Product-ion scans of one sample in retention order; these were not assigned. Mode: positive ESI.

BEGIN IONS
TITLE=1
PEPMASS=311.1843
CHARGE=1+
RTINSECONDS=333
209.117 48
237.112 100
255.122 35
275.200 5
293.174 19
293.211 11
311.185 25
END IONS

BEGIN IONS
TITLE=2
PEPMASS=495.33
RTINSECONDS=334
81.070 37
85.066 16
87.045 9
89.061 22
93.070 8
95.086 39
99.081 47
101.060 9
103.040 23
109.102 10
111.044 13
113.096 8
119.086 8
121.102 16
133.086 21
133.101 15
143.107 9
145.102 9
147.117 9
161.133 17
185.133 9
187.149 9
201.128 10
203.143 10
219.138 9
221.154 24
237.149 16
311.202 14
313.216 17
347.222 10
405.278 26
423.290 29
441.298 62
459.310 100
477.321 81
495.332 75
END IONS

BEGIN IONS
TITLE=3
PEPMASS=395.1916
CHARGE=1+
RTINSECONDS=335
95.050 10
99.044 18
125.060 5
141.055 7
155.070 100
173.081 12
205.107 7
263.201 5
341.211 6
359.220 14
377.229 8
END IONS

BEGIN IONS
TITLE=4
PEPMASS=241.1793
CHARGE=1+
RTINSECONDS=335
79.055 2
81.070 12
83.086 5
85.065 2
93.070 7
95.086 12
97.065 2
97.101 6
107.086 7
109.102 9
111.080 4
111.117 2
113.096 2
121.101 12
123.117 11
125.096 2
133.101 2
135.117 5
139.112 28
141.102 5
141.127 8
145.101 2
149.096 2
151.112 4
157.122 2
163.148 6
167.106 5
169.122 6
177.164 13
181.159 9
187.148 7
195.174 8
205.159 12
209.059 4
223.169 27
241.179 100
END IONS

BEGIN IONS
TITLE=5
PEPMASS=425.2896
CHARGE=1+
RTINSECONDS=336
81.070 53
85.029 18
85.065 44
93.070 17
95.086 34
99.044 48
99.081 94
101.060 22
109.102 17
121.101 18
125.060 28
133.086 17
133.101 33
135.117 36
141.055 35
143.070 43
149.132 17
155.070 67
159.116 25
161.132 18
177.127 18
193.122 23
195.138 23
221.154 18
251.180 24
261.183 17
273.184 20
279.231 22
325.251 17
329.248 20
343.264 18
353.247 66
371.258 83
389.269 94
407.279 100
425.288 40
END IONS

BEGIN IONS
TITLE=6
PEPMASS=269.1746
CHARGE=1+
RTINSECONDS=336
81.071 11
85.101 13
95.086 25
97.101 8
107.086 12
109.101 35
121.101 14
123.117 20
135.080 7
135.116 12
137.096 16
137.132 8
139.075 15
149.096 15
149.132 13
151.111 7
151.148 12
153.091 23
163.148 24
165.164 30
167.105 10
179.142 7
181.085 15
181.158 8
187.147 10
189.162 8
191.142 9
195.138 35
205.159 26
209.154 42
223.169 8
233.154 28
233.189 7
251.164 52
251.201 20
269.173 100
END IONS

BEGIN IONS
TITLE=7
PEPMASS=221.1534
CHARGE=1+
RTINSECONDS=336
79.055 3
81.070 11
91.055 4
93.070 10
95.086 10
97.065 3
105.070 20
107.086 14
109.101 5
119.086 23
121.101 16
123.081 9
125.095 4
133.101 13
135.117 3
137.096 6
145.101 5
147.080 13
147.116 16
159.117 5
161.096 14
161.132 76
163.112 3
165.091 10
175.112 10
175.149 21
179.106 3
185.132 29
203.143 48
203.179 5
221.153 100
END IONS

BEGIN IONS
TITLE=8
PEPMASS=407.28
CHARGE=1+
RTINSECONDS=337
81.070 25
85.065 13
93.070 14
95.086 17
99.081 30
103.039 10
105.070 11
107.086 40
109.101 13
113.097 16
119.086 10
121.101 17
131.086 9
135.117 10
137.060 13
139.112 18
149.096 44
167.106 19
173.132 12
175.148 9
187.148 18
215.143 20
217.158 10
221.154 12
233.154 42
235.169 12
259.169 18
273.184 12
275.200 10
329.247 11
335.236 13
343.265 16
353.247 43
371.259 60
389.269 71
407.279 100
END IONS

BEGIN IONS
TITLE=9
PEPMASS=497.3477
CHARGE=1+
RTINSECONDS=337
81.070 58
85.065 10
89.060 12
93.070 13
95.086 38
99.044 12
99.081 61
101.060 14
103.039 14
107.086 11
109.101 12
113.096 11
119.086 10
121.101 12
133.086 28
141.054 13
143.070 25
145.101 11
149.096 11
155.070 30
161.133 10
171.137 62
175.148 10
203.143 14
221.154 44
223.169 14
239.164 24
313.217 14
315.232 10
331.262 10
333.277 13
407.293 15
425.304 29
443.315 61
461.323 100
479.337 77
END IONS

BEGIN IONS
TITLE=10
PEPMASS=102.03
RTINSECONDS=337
79.018 100
88.024 85
97.029 6
END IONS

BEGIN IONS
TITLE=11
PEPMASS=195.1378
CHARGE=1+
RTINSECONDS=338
83.086 6
93.070 10
95.086 35
107.086 11
109.101 100
111.081 36
121.101 5
123.117 12
125.096 29
135.117 7
139.075 41
149.132 65
151.148 32
153.091 10
167.143 60
177.127 5
195.138 46
END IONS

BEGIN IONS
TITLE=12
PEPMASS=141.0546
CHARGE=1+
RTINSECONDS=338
81.034 33
85.065 5
100.076 15
109.029 100
111.044 6
113.060 25
141.055 24
END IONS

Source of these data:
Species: Homo sapiens
Acquired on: Q Exactive
Sample: method: Q Exactive; material: feces
Data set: AMG SeedGrant
Keywords: fecal, American gut, uk gut
MassIVE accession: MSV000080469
